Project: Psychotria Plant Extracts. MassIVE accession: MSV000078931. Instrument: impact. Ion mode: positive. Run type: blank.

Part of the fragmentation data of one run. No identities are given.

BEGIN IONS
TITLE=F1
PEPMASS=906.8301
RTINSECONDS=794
158.967 20
200.946 11
211.249 10
217.001 13
226.951 100
227.939 11
241.764 10
243.938 13
265.964 15
294.935 22
295.994 14
362.926 39
430.913 26
431.251 11
456.262 11
469.752 13
496.319 14
566.127 13
576.918 10
668.124 10
771.440 11
877.568 12
END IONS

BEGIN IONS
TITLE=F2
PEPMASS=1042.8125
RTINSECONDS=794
158.960 16
197.975 13
200.955 12
216.921 13
226.880 14
226.950 89
265.957 16
289.825 16
294.948 25
362.928 48
430.912 100
498.906 39
566.891 26
567.876 13
571.381 13
599.060 13
634.900 22
702.865 12
705.821 15
739.510 13
771.528 12
940.580 12
END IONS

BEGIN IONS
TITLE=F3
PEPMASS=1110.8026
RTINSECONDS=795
108.103 23
122.975 20
129.063 23
158.964 40
226.949 100
265.965 19
294.944 54
300.949 21
362.931 48
430.915 40
432.943 20
498.901 45
499.903 20
566.880 27
566.932 20
567.909 21
641.152 19
672.845 23
700.901 19
886.903 20
906.831 23
956.727 20
END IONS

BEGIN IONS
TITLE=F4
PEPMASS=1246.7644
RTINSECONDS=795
136.016 26
158.965 22
226.951 100
245.173 28
362.930 44
395.005 19
430.907 22
430.987 24
431.908 32
499.953 22
505.862 20
566.876 24
634.880 25
702.860 28
740.680 23
768.391 20
770.821 22
838.819 22
846.059 19
906.792 23
1089.572 19
1178.758 25
END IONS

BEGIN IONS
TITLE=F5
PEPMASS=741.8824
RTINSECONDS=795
107.961 57
158.963 92
177.877 43
197.971 42
198.980 42
200.953 49
213.000 43
226.951 100
230.930 60
265.957 91
268.930 41
273.085 54
373.134 54
400.077 40
413.277 40
467.202 49
587.535 46
605.331 42
675.884 53
709.490 43
711.495 41
739.586 43
END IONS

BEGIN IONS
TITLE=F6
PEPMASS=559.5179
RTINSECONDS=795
135.004 14
158.966 17
172.882 15
191.025 20
216.915 14
226.947 16
234.116 18
283.245 14
302.168 16
357.148 24
367.972 11
409.877 17
437.015 9
445.498 15
473.390 20
505.244 17
541.482 18
542.362 17
544.431 9
551.466 10
557.439 33
559.518 100
END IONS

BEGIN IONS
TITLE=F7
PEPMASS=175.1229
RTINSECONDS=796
116.999 44
118.074 33
123.895 32
144.070 33
145.080 100
146.088 44
147.087 15
157.020 44
158.093 38
159.098 84
160.099 81
162.103 34
173.105 55
175.120 47
END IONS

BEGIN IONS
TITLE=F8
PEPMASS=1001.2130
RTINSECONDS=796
158.965 92
226.952 100
267.961 53
271.895 42
282.057 42
324.895 56
330.259 46
352.900 43
356.927 44
404.908 52
430.918 49
433.216 43
456.831 42
562.419 42
625.304 52
692.846 47
814.682 48
814.926 50
819.495 43
836.723 43
997.662 43
1001.207 61
END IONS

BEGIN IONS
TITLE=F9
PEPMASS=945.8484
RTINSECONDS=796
106.954 28
117.047 26
129.985 40
158.963 52
200.949 50
200.999 24
205.038 22
226.952 92
243.937 41
244.921 27
265.969 100
266.978 31
341.210 23
365.917 26
404.980 32
430.917 26
438.189 27
587.561 24
588.558 27
605.883 23
634.881 23
672.859 23
END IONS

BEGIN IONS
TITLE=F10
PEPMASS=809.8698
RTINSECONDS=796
129.989 28
130.992 29
157.904 49
158.960 32
197.980 46
200.949 27
216.918 29
226.952 100
230.926 27
242.906 31
253.111 32
265.953 44
268.907 31
270.972 29
305.934 28
306.115 32
333.955 31
435.241 34
512.801 30
561.410 29
584.086 30
764.180 34
END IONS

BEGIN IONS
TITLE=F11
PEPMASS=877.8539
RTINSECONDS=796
158.967 38
197.968 37
200.954 37
226.955 100
265.961 70
304.067 34
307.031 31
317.178 40
355.113 36
356.954 38
362.921 37
373.167 36
465.216 38
472.894 34
488.897 34
573.156 34
609.887 36
771.969 32
790.488 33
794.550 34
833.576 34
875.716 34
END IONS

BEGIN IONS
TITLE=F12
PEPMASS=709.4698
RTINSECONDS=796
129.989 57
157.085 21
158.966 24
174.929 27
197.978 23
226.951 100
239.984 32
242.928 23
243.947 23
265.955 25
283.088 32
318.857 21
333.937 23
342.959 25
362.925 52
428.881 24
611.117 25
641.485 55
642.495 45
643.459 23
690.731 29
706.505 23
END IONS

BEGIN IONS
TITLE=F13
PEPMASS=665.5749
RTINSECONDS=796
129.984 25
158.972 32
159.962 28
171.068 26
200.951 24
226.952 100
239.088 30
248.130 28
263.210 28
266.978 32
283.262 28
284.269 31
294.953 31
304.942 28
311.291 68
326.925 30
326.951 36
339.308 31
349.875 32
430.924 31
663.747 27
665.573 25
END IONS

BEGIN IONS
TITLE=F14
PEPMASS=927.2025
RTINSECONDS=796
158.959 47
226.951 100
242.924 30
267.024 35
283.248 25
311.932 27
336.934 27
430.894 27
430.921 44
453.926 27
469.932 26
498.884 27
507.299 29
566.472 26
674.497 32
678.994 27
775.617 29
868.551 36
894.600 26
922.998 38
923.650 28
924.836 29
END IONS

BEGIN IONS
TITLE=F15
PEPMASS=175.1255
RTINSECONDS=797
105.068 16
117.055 20
121.062 20
129.042 13
131.071 32
132.074 19
134.096 19
141.010 11
141.145 15
144.080 18
145.076 55
145.133 11
146.081 21
147.094 19
158.062 16
158.094 22
159.093 54
160.097 100
161.104 20
172.111 16
173.102 22
175.122 12
END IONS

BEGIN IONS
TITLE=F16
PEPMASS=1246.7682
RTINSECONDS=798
158.968 25
226.950 100
265.962 21
294.939 25
323.047 27
333.097 24
352.332 22
362.929 33
364.913 25
430.197 21
430.913 30
465.220 22
498.899 25
566.885 28
567.894 25
608.880 19
634.878 26
634.942 21
699.805 21
702.871 30
704.863 20
979.570 21
END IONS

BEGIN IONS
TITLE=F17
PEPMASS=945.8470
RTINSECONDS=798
129.987 39
158.964 33
197.969 40
200.959 41
220.902 35
226.954 100
228.152 31
257.053 36
263.132 35
294.931 40
299.310 35
336.930 31
388.105 30
401.932 41
430.922 36
431.920 38
472.906 60
587.554 44
587.590 36
588.568 50
684.525 33
755.764 34
END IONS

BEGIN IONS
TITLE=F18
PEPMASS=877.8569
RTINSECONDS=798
129.990 31
158.966 58
191.027 28
216.918 29
226.915 27
226.955 100
227.946 29
265.961 92
301.217 31
333.973 32
362.928 25
401.920 42
401.937 27
404.914 30
447.889 25
586.320 27
658.823 29
671.941 27
737.480 24
809.643 26
844.102 26
875.104 30
END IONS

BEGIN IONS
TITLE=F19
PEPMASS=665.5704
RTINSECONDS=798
141.015 46
158.968 40
163.050 49
191.066 50
216.930 42
226.951 100
241.101 47
257.146 52
283.004 58
283.266 74
305.154 41
309.082 52
310.967 47
311.297 75
312.295 40
362.925 85
394.297 40
394.325 39
430.928 42
476.257 40
598.362 59
663.337 42
END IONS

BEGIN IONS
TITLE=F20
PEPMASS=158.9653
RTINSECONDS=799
115.051 48
116.052 67
118.059 49
119.056 55
131.063 62
144.080 52
145.075 100
146.085 42
END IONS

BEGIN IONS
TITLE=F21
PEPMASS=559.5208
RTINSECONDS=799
122.058 18
158.960 20
177.110 12
181.084 11
216.851 5
259.952 17
348.005 11
357.150 12
358.249 12
425.303 11
435.203 17
445.326 17
480.947 8
489.809 9
497.530 7
553.698 7
556.296 12
556.431 38
557.433 5
557.500 16
557.597 11
559.520 100
END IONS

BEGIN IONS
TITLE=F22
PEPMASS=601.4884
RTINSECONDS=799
95.927 15
97.055 22
129.989 17
151.021 16
164.983 62
171.065 20
179.000 100
180.976 26
181.001 20
182.982 21
194.996 60
197.003 43
210.994 21
211.037 15
212.972 17
214.984 15
226.946 24
260.922 15
268.095 14
518.365 15
598.891 17
599.418 15
END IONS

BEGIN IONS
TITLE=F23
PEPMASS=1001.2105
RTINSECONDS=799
122.922 63
158.965 100
160.970 47
200.955 43
226.947 91
227.951 45
243.942 52
265.962 42
416.951 51
430.900 45
491.008 61
570.520 45
587.526 46
642.457 42
649.899 47
695.301 44
758.887 44
763.659 55
797.572 43
914.576 45
999.672 48
1001.205 89
END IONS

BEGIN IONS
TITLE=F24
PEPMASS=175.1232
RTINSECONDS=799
115.053 16
116.052 23
117.058 30
118.068 29
131.049 27
131.074 24
132.082 25
139.067 24
145.075 24
146.092 76
147.092 24
148.110 33
155.071 22
159.095 46
160.098 97
160.809 16
160.932 8
175.123 100
END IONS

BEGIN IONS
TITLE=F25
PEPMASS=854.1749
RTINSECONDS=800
158.964 27
180.996 30
197.975 28
226.953 100
241.151 27
242.876 28
243.938 26
270.955 26
380.319 25
389.204 33
393.231 25
416.960 26
444.877 25
446.893 34
448.815 32
514.787 29
578.828 27
590.822 26
766.175 31
783.566 25
852.109 27
854.168 48
END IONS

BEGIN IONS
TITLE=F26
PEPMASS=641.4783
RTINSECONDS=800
119.008 38
121.014 86
129.987 32
137.008 100
153.002 39
154.007 31
157.024 34
169.036 31
173.026 32
223.115 34
226.945 30
261.039 34
284.251 33
285.074 30
391.309 58
524.282 28
590.043 31
601.474 29
619.407 31
639.458 44
639.549 31
641.480 55
END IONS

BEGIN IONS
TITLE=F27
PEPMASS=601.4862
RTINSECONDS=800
99.077 26
121.016 32
128.957 26
129.989 24
158.957 43
166.988 50
179.002 100
185.802 27
193.014 27
194.994 99
195.996 51
198.003 38
210.786 29
210.988 69
213.003 43
226.950 27
228.996 24
229.993 26
250.069 27
411.225 24
599.443 28
601.484 42
END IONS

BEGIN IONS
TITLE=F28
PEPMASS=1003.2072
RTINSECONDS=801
158.964 82
216.930 48
226.950 100
236.939 47
294.937 48
311.923 44
374.169 47
427.853 43
430.923 64
441.103 46
442.864 46
474.098 45
489.792 50
525.837 41
527.875 44
528.035 41
537.909 42
569.043 50
587.266 47
749.089 44
962.615 47
1001.208 46
END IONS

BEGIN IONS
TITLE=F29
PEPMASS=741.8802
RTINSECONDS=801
125.101 29
129.990 34
131.006 25
176.981 22
197.970 21
200.969 32
226.952 78
265.959 100
300.086 28
320.862 21
336.916 22
389.149 21
401.946 21
404.933 25
414.266 23
483.334 25
512.113 22
555.471 26
647.452 21
709.978 25
738.499 22
739.516 26
END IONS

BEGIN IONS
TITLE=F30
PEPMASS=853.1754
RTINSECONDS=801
188.132 30
226.953 100
244.128 39
294.941 40
308.006 34
311.291 32
333.964 30
335.034 30
362.941 34
391.249 49
438.445 30
446.912 30
587.554 31
678.937 44
698.502 32
710.855 31
714.510 30
809.037 35
818.564 31
849.658 38
851.663 29
853.176 46
END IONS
